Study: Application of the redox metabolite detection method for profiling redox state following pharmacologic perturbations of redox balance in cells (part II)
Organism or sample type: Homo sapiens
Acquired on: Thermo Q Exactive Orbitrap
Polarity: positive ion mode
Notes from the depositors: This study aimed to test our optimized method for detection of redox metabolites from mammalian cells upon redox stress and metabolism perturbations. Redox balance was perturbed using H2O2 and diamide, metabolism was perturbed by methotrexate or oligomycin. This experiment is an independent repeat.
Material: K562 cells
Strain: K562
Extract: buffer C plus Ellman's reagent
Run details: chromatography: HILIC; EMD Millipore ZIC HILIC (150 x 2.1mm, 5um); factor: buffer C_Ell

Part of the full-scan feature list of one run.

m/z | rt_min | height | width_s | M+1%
242.157 | 6.70 | 5.8e4 | 22 | -
171.100 | 6.70 | 4.9e4 | 11 | -
428.275 | 6.74 | 1.5e5 | 39 | -
237.107 | 6.74 | 1.4e5 | 22 | -
464.372 | 6.74 | 1.3e5 | 39 | -
184.181 | 6.74 | 9.9e4 | 54 | -
198.123 | 6.74 | 9.9e4 | 17 | -
190.012 | 6.74 | 9.8e4 | 13 | -
214.118 | 6.74 | 7.7e4 | 13 | -
128.953 | 6.74 | 7.7e4 | 13 | -
217.154 | 6.74 | 6.0e4 | 11 | -
195.995 | 6.74 | 5.9e4 | 11 | -
663.452 | 6.74 | 5.8e4 | 11 | -
212.164 | 6.74 | 5.4e4 | 9 | -
212.212 | 6.74 | 4.9e4 | 9 | -
283.032 | 6.74 | 4.8e4 | 9 | -
339.263 | 6.77 | 7.8e5 | 39 | 21
284.196 | 6.77 | 6.6e5 | 39 | 15
261.144 | 6.77 | 6.5e5 | 13 | 9
165.066 | 6.77 | 4.6e5 | 13 | -
431.383 | 6.77 | 1.7e5 | 39 | -
295.128 | 6.77 | 1.6e5 | 15 | -
383.399 | 6.77 | 1.6e5 | 24 | -
217.068 | 6.77 | 1.5e5 | 20 | -
194.102 | 6.77 | 1.4e5 | 22 | -
116.107 | 6.77 | 8.6e4 | 33 | -
217.081 | 6.77 | 7.3e4 | 20 | -
283.125 | 6.77 | 7.0e4 | 9 | -
460.268 | 6.77 | 6.9e4 | 22 | -
219.195 | 6.77 | 6.6e4 | 17 | -
129.066 | 6.77 | 6.0e4 | 9 | -
230.174 | 6.77 | 5.7e4 | 15 | -
211.169 | 6.77 | 5.5e4 | 15 | -
158.117 | 6.77 | 5.4e4 | 11 | -
112.050 | 6.77 | 5.4e4 | 9 | -
477.151 | 6.77 | 5.0e4 | 13 | -
207.159 | 6.77 | 4.7e4 | 13 | -
144.982 | 6.81 | 3.3e5 | 50 | -
374.062 | 6.81 | 9.3e4 | 20 | -
145.170 | 6.81 | 8.7e4 | 72 | -
129.102 | 6.81 | 7.6e4 | 9 | -
488.357 | 6.81 | 7.0e4 | 56 | -
169.133 | 6.81 | 6.5e4 | 35 | -
130.142 | 6.81 | 6.2e4 | 17 | -
193.143 | 6.81 | 6.1e4 | 26 | -
261.242 | 6.81 | 6.0e4 | 22 | -
111.091 | 6.81 | 5.6e4 | 17 | -
329.079 | 6.81 | 5.4e4 | 9 | -
214.126 | 6.81 | 4.8e4 | 17 | -
364.136 | 6.81 | 4.8e4 | 20 | -
187.107 | 6.85 | 7.1e5 | 22 | 11
204.086 | 6.85 | 2.9e5 | 52 | -
280.149 | 6.85 | 1.6e5 | 17 | -
89.107 | 6.85 | 1.6e5 | 84 | -
195.051 | 6.85 | 1.4e5 | 22 | -
125.071 | 6.85 | 1.3e5 | 41 | -
170.085 | 6.85 | 1.3e5 | 17 | -
194.067 | 6.85 | 1.1e5 | 9 | -
341.181 | 6.85 | 9.2e4 | 15 | -
151.112 | 6.85 | 8.5e4 | 24 | -
196.044 | 6.85 | 8.5e4 | 22 | -
147.162 | 6.85 | 6.7e4 | 22 | -
575.128 | 6.85 | 6.3e4 | 13 | -
200.183 | 6.85 | 6.1e4 | 28 | -
98.984 | 6.85 | 6.1e4 | 24 | -
212.105 | 6.85 | 5.4e4 | 22 | -
238.180 | 6.85 | 5.3e4 | 20 | -
186.160 | 6.85 | 5.0e4 | 28 | -
399.346 | 6.85 | 4.8e4 | 17 | -
204.030 | 6.88 | 5.2e5 | 13 | -
273.048 | 6.88 | 5.0e5 | 15 | 14
118.081 | 6.88 | 2.5e5 | 11 | -
235.092 | 6.88 | 1.5e5 | 15 | -
216.049 | 6.88 | 1.2e5 | 11 | -
313.175 | 6.88 | 1.2e5 | 78 | -
118.052 | 6.88 | 1.2e5 | 11 | -
172.096 | 6.88 | 1.2e5 | 30 | -
226.012 | 6.88 | 1.1e5 | 11 | -
283.116 | 6.88 | 1.0e5 | 9 | -
357.176 | 6.88 | 9.5e4 | 13 | -
212.105 | 6.88 | 9.3e4 | 9 | -
228.122 | 6.88 | 8.5e4 | 22 | -
438.378 | 6.88 | 7.4e4 | 41 | -
109.076 | 6.88 | 7.3e4 | 17 | -
324.039 | 6.88 | 7.1e4 | 11 | -
125.036 | 6.88 | 6.7e4 | 39 | -
100.075 | 6.88 | 6.4e4 | 15 | -
482.404 | 6.88 | 6.3e4 | 28 | -
290.268 | 6.88 | 6.3e4 | 9 | -
218.138 | 6.88 | 6.0e4 | 9 | -
256.175 | 6.88 | 6.0e4 | 24 | -
444.331 | 6.88 | 5.9e4 | 28 | -
410.184 | 6.88 | 5.6e4 | 9 | -
216.030 | 6.92 | 5.3e5 | 22 | -
356.217 | 6.92 | 4.9e5 | 13 | 18
77.091 | 6.92 | 4.2e5 | 13 | -
162.050 | 6.92 | 3.8e5 | 15 | -
226.180 | 6.92 | 2.9e5 | 144 | -
352.170 | 6.92 | 2.9e5 | 11 | -
146.027 | 6.92 | 2.7e5 | 24 | -
411.284 | 6.92 | 2.4e5 | 13 | 26
119.083 | 6.92 | 2.3e5 | 13 | -
309.128 | 6.92 | 2.0e5 | 13 | -
222.108 | 6.92 | 1.8e5 | 15 | -
374.213 | 6.92 | 1.6e5 | 11 | -
144.102 | 6.92 | 1.6e5 | 15 | -
789.616 | 6.92 | 1.3e5 | 22 | -
170.086 | 6.92 | 1.2e5 | 13 | -
706.536 | 6.92 | 1.1e5 | 17 | -
238.086 | 6.92 | 9.6e4 | 15 | -
455.420 | 6.92 | 8.1e4 | 9 | -
301.110 | 6.92 | 8.1e4 | 11 | -
298.160 | 6.92 | 7.3e4 | 11 | -
226.025 | 6.92 | 6.7e4 | 13 | -
747.606 | 6.92 | 6.6e4 | 17 | -
117.091 | 6.92 | 5.7e4 | 26 | -
253.179 | 6.92 | 5.5e4 | 9 | -
244.094 | 6.95 | 6.4e5 | 13 | -
440.942 | 6.95 | 2.0e5 | 35 | -
288.202 | 6.95 | 1.9e5 | 24 | -
158.027 | 6.95 | 1.8e5 | 24 | -
178.122 | 6.95 | 1.3e5 | 85 | -
278.123 | 6.95 | 1.3e5 | 13 | -
314.138 | 6.95 | 1.3e5 | 11 | -
118.121 | 6.95 | 1.2e5 | 11 | -
234.185 | 6.95 | 1.0e5 | 39 | -
376.058 | 6.95 | 1.0e5 | 20 | -
212.084 | 6.95 | 9.4e4 | 9 | -
155.081 | 6.95 | 9.4e4 | 15 | -
265.179 | 6.95 | 9.0e4 | 39 | -
156.987 | 6.95 | 8.7e4 | 26 | -
209.068 | 6.95 | 8.4e4 | 20 | -
782.564 | 6.95 | 8.2e4 | 17 | -
620.435 | 6.95 | 7.7e4 | 37 | -
184.073 | 6.95 | 7.5e4 | 15 | -
759.570 | 6.95 | 7.0e4 | 11 | -
233.046 | 6.95 | 6.8e4 | 9 | -
74.097 | 6.95 | 6.3e4 | 9 | -
220.133 | 6.95 | 6.0e4 | 20 | -
101.060 | 6.95 | 6.0e4 | 22 | -
304.174 | 6.95 | 6.0e4 | 17 | -
128.070 | 6.95 | 5.0e4 | 13 | -
150.026 | 6.95 | 4.9e4 | 9 | -
175.022 | 6.99 | 2.3e5 | 11 | -
199.169 | 6.99 | 1.4e5 | 138 | -
153.040 | 6.99 | 1.3e5 | 13 | -
448.085 | 6.99 | 1.2e5 | 22 | -
210.060 | 6.99 | 1.1e5 | 69 | -
248.016 | 6.99 | 9.8e4 | 11 | -
266.076 | 6.99 | 9.8e4 | 11 | -
83.060 | 6.99 | 9.3e4 | 39 | -
212.087 | 6.99 | 8.5e4 | 9 | -
230.005 | 6.99 | 8.5e4 | 17 | -
209.076 | 6.99 | 7.7e4 | 35 | -
238.011 | 6.99 | 7.2e4 | 20 | -
344.227 | 6.99 | 7.1e4 | 9 | -
434.334 | 6.99 | 6.4e4 | 37 | -
216.097 | 6.99 | 6.0e4 | 9 | -
213.094 | 6.99 | 5.5e4 | 13 | -
127.050 | 7.03 | 6.2e5 | 11 | -
174.997 | 7.03 | 3.8e5 | 35 | -
170.117 | 7.03 | 2.6e5 | 15 | -
118.091 | 7.03 | 1.8e5 | 17 | -
197.053 | 7.03 | 8.8e4 | 9 | -
147.047 | 7.03 | 6.9e4 | 9 | -
538.162 | 7.03 | 6.9e4 | 11 | -
447.346 | 7.03 | 6.7e4 | 41 | -
260.054 | 7.03 | 5.7e4 | 15 | -
310.310 | 7.03 | 5.0e4 | 9 | -
238.074 | 7.06 | 2.8e5 | 11 | -
175.071 | 7.06 | 2.3e5 | 11 | -
451.006 | 7.06 | 1.8e5 | 26 | -
159.117 | 7.06 | 1.1e5 | 72 | -
123.091 | 7.06 | 1.1e5 | 37 | -
560.469 | 7.06 | 7.3e4 | 9 | -
403.229 | 7.06 | 7.1e4 | 15 | -
146.117 | 7.06 | 7.0e4 | 13 | -
152.128 | 7.06 | 6.3e4 | 9 | -
221.091 | 7.06 | 6.0e4 | 9 | -
128.107 | 7.06 | 5.9e4 | 13 | -
170.095 | 7.10 | 5.0e5 | 17 | -
131.162 | 7.10 | 1.7e5 | 39 | -
119.085 | 7.10 | 1.5e5 | 35 | -
315.092 | 7.10 | 9.4e4 | 13 | -
172.169 | 7.10 | 8.3e4 | 41 | -
215.139 | 7.10 | 7.8e4 | 15 | -
147.091 | 7.10 | 7.3e4 | 11 | -
151.111 | 7.10 | 7.1e4 | 9 | -
89.060 | 7.10 | 5.8e4 | 37 | -
213.059 | 7.14 | 3.8e5 | 15 | -
310.175 | 7.14 | 3.7e5 | 22 | -
177.127 | 7.14 | 2.4e5 | 157 | -
161.096 | 7.14 | 2.1e5 | 134 | -
462.146 | 7.14 | 2.1e5 | 41 | -
183.078 | 7.14 | 1.4e5 | 76 | -
270.144 | 7.14 | 1.4e5 | 24 | -
257.124 | 7.14 | 1.2e5 | 22 | -
325.142 | 7.14 | 1.2e5 | 43 | -
235.169 | 7.14 | 1.2e5 | 67 | -
177.113 | 7.14 | 1.2e5 | 39 | -
